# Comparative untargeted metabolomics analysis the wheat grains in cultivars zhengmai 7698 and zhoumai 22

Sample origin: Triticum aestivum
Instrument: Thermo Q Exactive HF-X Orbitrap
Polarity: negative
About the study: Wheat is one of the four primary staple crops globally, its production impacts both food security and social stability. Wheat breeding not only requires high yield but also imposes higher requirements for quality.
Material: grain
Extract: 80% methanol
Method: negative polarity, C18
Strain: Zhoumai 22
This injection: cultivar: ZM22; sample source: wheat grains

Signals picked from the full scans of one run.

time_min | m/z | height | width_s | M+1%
7.80 | 397.139 | 3.6e6 | 7 | 25
7.80 | 497.175 | 1.8e6 | 5 | 22
7.80 | 565.162 | 1.5e6 | 4 | 32
7.81 | 391.270 | 1.4e6 | 5 | -
7.82 | 339.215 | 8.7e6 | 8 | 19
7.83 | 407.203 | 1.9e6 | 8 | -
7.84 | 295.192 | 4.8e6 | 5 | 20
7.84 | 363.253 | 1.5e6 | 7 | -
7.85 | 379.210 | 9.8e6 | 5 | 20
7.85 | 381.265 | 9.5e6 | 8 | -
7.85 | 311.223 | 6.7e6 | 5 | 20
7.85 | 315.194 | 3.8e6 | 8 | 22
7.85 | 447.198 | 3.0e6 | 4 | 23
7.85 | 317.173 | 2.3e6 | 5 | 20
7.85 | 515.185 | 1.5e6 | 4 | -
7.85 | 315.158 | 1.5e6 | 5 | -
7.86 | 518.967 | 2.9e6 | 5 | -
7.86 | 562.957 | 1.4e6 | 5 | -
7.88 | 317.210 | 5.0e6 | 5 | 15
7.88 | 635.165 | 4.4e6 | 5 | 25
7.88 | 703.153 | 2.7e6 | 5 | 30
7.88 | 681.432 | 2.2e6 | 4 | 49
7.88 | 195.138 | 2.1e6 | 5 | -
7.88 | 771.141 | 2.1e6 | 5 | 27
7.88 | 425.186 | 1.8e6 | 5 | -
7.88 | 493.174 | 1.8e6 | 4 | -
7.88 | 567.178 | 8.3e6 | 5 | 26
7.88 | 613.445 | 5.2e6 | 4 | 40
7.88 | 379.180 | 4.0e6 | 5 | 27
7.88 | 353.186 | 2.6e6 | 5 | -
7.88 | 839.127 | 1.7e6 | 5 | 27
7.88 | 629.148 | 1.7e6 | 5 | -
7.88 | 561.161 | 1.5e6 | 6 | -
7.88 | 697.136 | 1.5e6 | 3 | -
7.88 | 873.567 | 1.3e6 | 35 | -
7.88 | 749.420 | 1.3e6 | 4 | -
7.89 | 770.507 | 7.6e6 | 59 | 32
7.89 | 431.244 | 4.4e6 | 5 | 34
7.89 | 651.353 | 3.7e6 | 3 | 29
7.89 | 265.376 | 2.8e6 | 3 | -
7.89 | 475.343 | 2.4e6 | 13 | 34
7.89 | 742.540 | 1.9e6 | 52 | 59
7.89 | 787.328 | 1.5e6 | 4 | 55
7.89 | 276.160 | 1.5e6 | 5 | -
7.89 | 715.556 | 1.4e6 | 13 | -
7.90 | 583.365 | 8.5e6 | 4 | 34
7.90 | 297.153 | 7.7e6 | 8 | 19
7.90 | 744.556 | 3.9e6 | 90 | -
7.90 | 264.924 | 2.8e6 | 3 | -
7.90 | 747.512 | 2.7e6 | 85 | 33
7.90 | 221.705 | 2.2e6 | 3 | -
7.90 | 719.341 | 2.2e6 | 4 | 45
7.90 | 299.222 | 1.9e6 | 5 | -
7.90 | 399.218 | 1.8e6 | 5 | -
7.91 | 323.106 | 5.0e6 | 5 | 17
7.91 | 382.268 | 2.3e6 | 9 | -
7.91 | 199.133 | 2.2e6 | 4 | -
7.91 | 768.493 | 1.5e6 | 23 | -
7.91 | 847.535 | 1.4e6 | 15 | -
7.92 | 689.260 | 3.5e6 | 4 | 38
7.92 | 757.247 | 2.9e6 | 4 | 32
7.92 | 714.553 | 2.5e6 | 29 | -
7.92 | 667.056 | 2.0e6 | 5 | -
7.92 | 825.235 | 1.7e6 | 3 | 40
7.92 | 581.349 | 1.6e6 | 4 | -
7.92 | 559.365 | 1.5e6 | 3 | -
7.92 | 377.162 | 1.4e6 | 5 | -
7.93 | 802.561 | 7.4e6 | 104 | 51
7.93 | 673.073 | 5.8e6 | 6 | 21
7.93 | 463.093 | 4.8e6 | 5 | 21
7.93 | 621.273 | 3.8e6 | 4 | 37
7.93 | 741.061 | 3.7e6 | 6 | 23
7.93 | 599.069 | 3.4e6 | 5 | -
7.93 | 531.081 | 3.1e6 | 6 | -
7.93 | 1024.725 | 2.2e6 | 5 | 69
7.93 | 833.520 | 2.0e6 | 95 | 56
7.93 | 745.557 | 1.6e6 | 80 | -
7.93 | 877.034 | 1.4e6 | 5 | -
7.93 | 300.992 | 1.4e6 | 5 | -
7.94 | 605.085 | 8.1e6 | 6 | 20
7.94 | 746.507 | 7.0e6 | 83 | -
7.94 | 767.487 | 3.1e6 | 28 | -
7.94 | 809.049 | 2.8e6 | 6 | -
7.94 | 319.228 | 2.6e6 | 5 | 24
7.94 | 735.044 | 1.4e6 | 5 | -
7.94 | 1048.726 | 1.4e6 | 5 | 56
7.94 | 870.549 | 1.3e6 | 48 | 58
7.95 | 872.564 | 2.5e6 | 55 | -
7.95 | 805.487 | 2.3e6 | 41 | 47
7.95 | 813.491 | 2.2e6 | 83 | 50
7.95 | 343.228 | 2.2e6 | 6 | 22
7.95 | 767.532 | 1.4e6 | 52 | -
7.96 | 838.494 | 1.4e6 | 47 | -
7.98 | 415.129 | 1.3e6 | 7 | -
7.99 | 483.312 | 6.3e6 | 5 | 34
7.99 | 505.294 | 2.0e6 | 5 | 32
8.00 | 337.200 | 2.7e6 | 5 | 20
8.01 | 283.228 | 1.5e6 | 14 | -
8.03 | 721.366 | 7.3e6 | 5 | 41
8.03 | 675.360 | 5.5e6 | 5 | 35
